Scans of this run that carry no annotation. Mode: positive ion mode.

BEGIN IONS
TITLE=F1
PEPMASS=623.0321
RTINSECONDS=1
289.927 6
331.940 8
351.947 7
353.944 4
393.960 17
413.968 11
415.963 10
455.982 17
457.975 4
475.988 20
477.983 35
478.984 4
540.003 87
541.005 10
558.015 29
559.014 4
623.031 100
END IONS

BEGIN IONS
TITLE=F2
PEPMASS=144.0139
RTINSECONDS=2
111.982 28
112.990 100
114.986 7
126.001 33
144.012 26
END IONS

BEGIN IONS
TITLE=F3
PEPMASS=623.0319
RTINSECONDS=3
269.919 4
289.928 5
331.940 9
351.946 6
353.943 4
393.961 18
413.967 12
415.963 9
455.980 16
457.976 5
475.987 20
477.984 36
478.983 4
540.003 87
541.006 11
558.013 29
559.017 4
623.032 100
END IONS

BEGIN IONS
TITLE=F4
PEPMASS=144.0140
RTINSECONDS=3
80.003 5
111.982 44
112.990 100
113.996 9
114.985 5
117.020 6
126.000 21
144.013 26
END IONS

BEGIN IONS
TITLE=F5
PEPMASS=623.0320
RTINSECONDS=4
289.926 5
331.940 11
351.949 6
353.942 4
393.960 19
413.968 12
415.964 11
455.981 17
457.977 5
475.988 20
477.984 34
540.003 90
541.006 11
558.014 29
623.032 100
END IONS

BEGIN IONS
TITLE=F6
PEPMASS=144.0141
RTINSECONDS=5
70.947 13
85.978 8
98.984 6
111.982 40
112.990 100
113.997 9
116.935 4
117.021 6
126.001 35
127.004 6
144.014 37
END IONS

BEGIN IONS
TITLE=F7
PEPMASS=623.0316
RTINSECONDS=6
287.930 4
289.926 5
329.944 4
331.940 10
351.949 8
353.944 4
373.955 4
393.961 22
395.956 4
413.969 13
415.965 12
455.981 17
457.977 6
475.987 22
477.983 38
478.982 4
540.003 93
541.005 11
558.015 31
623.032 100
END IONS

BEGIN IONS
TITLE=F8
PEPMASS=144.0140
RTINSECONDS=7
111.984 21
112.991 100
113.994 9
114.985 5
126.001 15
144.013 21
END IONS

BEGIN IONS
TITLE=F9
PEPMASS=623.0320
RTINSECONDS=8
287.930 4
289.926 4
290.910 4
331.941 9
351.949 6
373.952 4
393.961 19
413.968 13
415.964 12
455.980 15
457.978 6
475.988 19
477.985 32
478.981 4
540.003 84
541.006 10
558.014 28
559.019 4
623.033 100
END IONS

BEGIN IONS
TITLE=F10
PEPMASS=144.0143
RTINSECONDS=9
80.002 8
85.974 5
96.965 14
111.983 59
112.990 100
113.979 5
113.996 11
126.000 35
127.004 5
144.015 32
END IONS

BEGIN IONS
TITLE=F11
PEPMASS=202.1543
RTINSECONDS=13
84.914 28
98.933 100
100.968 5
102.050 12
102.929 7
116.947 69
118.982 34
119.939 6
134.962 71
136.995 26
137.995 9
138.956 9
144.946 7
152.976 85
157.982 5
158.933 6
160.011 6
162.962 24
163.965 14
164.959 9
170.988 7
175.996 5
END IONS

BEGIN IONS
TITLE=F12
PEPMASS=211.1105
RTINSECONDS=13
84.915 100
86.948 8
98.933 10
100.967 12
102.929 17
104.962 13
118.981 44
119.982 8
120.943 19
122.977 16
123.986 12
127.984 11
134.961 8
136.994 68
137.997 10
138.957 8
138.992 8
142.002 36
145.997 17
160.014 35
161.016 8
194.922 9
END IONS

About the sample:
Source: Pseudo-nitzschia multistriata
MS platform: impact HD
Preparation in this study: Cells dried and extracted with methanol; supernatants extracted by C18 solid phase extraction and eluted with methanol. UPLC Kinetex C18 column, Bruker Maxis Impact Q-TOF, ESI positive mode.
Extract: methanol; C18 solid phase extraction
Material: culture supernatant (exometabolome)
Data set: Pseudo-nitzschia multistriata
Accession: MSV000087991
